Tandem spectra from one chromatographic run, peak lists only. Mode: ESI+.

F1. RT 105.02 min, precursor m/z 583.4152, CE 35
high, 20-100%: 411.3087 / 453.2415 / 495.2797 / 509.2723 / 523.1766 / 525.6407 / 537.3616 / 565.3418
mid, 5-20%: 361.3323 / 551.2939

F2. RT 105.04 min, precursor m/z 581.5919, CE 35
high, 20-100%: 223.2068 / 553.7144 / 563.5067
mid, 5-20%: 317.3508

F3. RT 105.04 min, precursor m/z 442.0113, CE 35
high, 20-100%: 220.0915 / 349.0666 / 354.3814 / 395.8842 / 402.0023
mid, 5-20%: 305.9804 / 335.8854 / 355.1974 / 400.9693 / 423.2638

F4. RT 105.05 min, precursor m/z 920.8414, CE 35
high, 20-100%: 566.8694 / 704.9826 / 715.5486 / 821.8277

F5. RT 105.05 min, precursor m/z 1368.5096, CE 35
high, 20-100%: 1248.7555

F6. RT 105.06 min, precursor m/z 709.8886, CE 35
high, 20-100%: 668.1575
mid, 5-20%: 211.0875 / 333.3596 / 379.0482 / 437.4119 / 529.9633 / 579.7220 / 589.6974 / 597.5358 / 681.6376

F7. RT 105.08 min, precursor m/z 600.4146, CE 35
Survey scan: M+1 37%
high, 20-100%: 221.1595 / 352.2850 / 507.5565 / 508.4485 / 520.5534 / 582.4810
mid, 5-20%: 237.1577 / 509.3472 / 564.4106 / 585.5049

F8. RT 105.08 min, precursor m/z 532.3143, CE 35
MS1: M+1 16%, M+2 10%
high, 20-100%: 162.9571 / 206.9870 / 251.0973 / 294.9037
mid, 5-20%: 191.0542 / 263.0573 / 350.9597 / 382.7579 / 424.5068 / 425.1655

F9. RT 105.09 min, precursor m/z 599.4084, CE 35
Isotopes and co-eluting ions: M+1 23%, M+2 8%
high, 20-100%: 507.3849 / 581.3992
mid, 5-20%: 221.1320 / 299.3049 / 377.2551 / 391.4706 / 563.3911
low, 0-5%: 281.3531 / 341.2847 / 489.4309

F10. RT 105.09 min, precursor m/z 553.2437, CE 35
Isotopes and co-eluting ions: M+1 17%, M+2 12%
high, 20-100%: 391.3081 / 493.2688 / 511.6505 / 522.3038 / 528.9393 / 531.5610 / 532.4315 / 535.0798 / 537.2293 / 544.2866

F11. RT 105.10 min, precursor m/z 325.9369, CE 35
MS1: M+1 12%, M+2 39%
high, 20-100%: 268.1304 / 269.1633
mid, 5-20%: 270.2035 / 284.7665 / 307.2168
low, 0-5%: 213.1525 / 296.2429 / 298.1170 / 308.2842

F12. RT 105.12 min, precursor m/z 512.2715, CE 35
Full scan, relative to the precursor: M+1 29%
high, 20-100%: 453.0091 / 465.7533 / 467.0812 / 470.7654 / 489.0899 / 490.3942 / 491.2244 / 495.1196 / 497.5443 / 502.8784

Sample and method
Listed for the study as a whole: Petroselinum crispum, blank sample
Mass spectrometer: LTQ-FT (Thermo Fisher Scientific)
Sample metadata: cultivar: Paramount; treatment: greenhouse grown, 15N labeled; organism: Petroselinum crispum; tissue: shoot
Dataset: LC-MS analysis of parsley
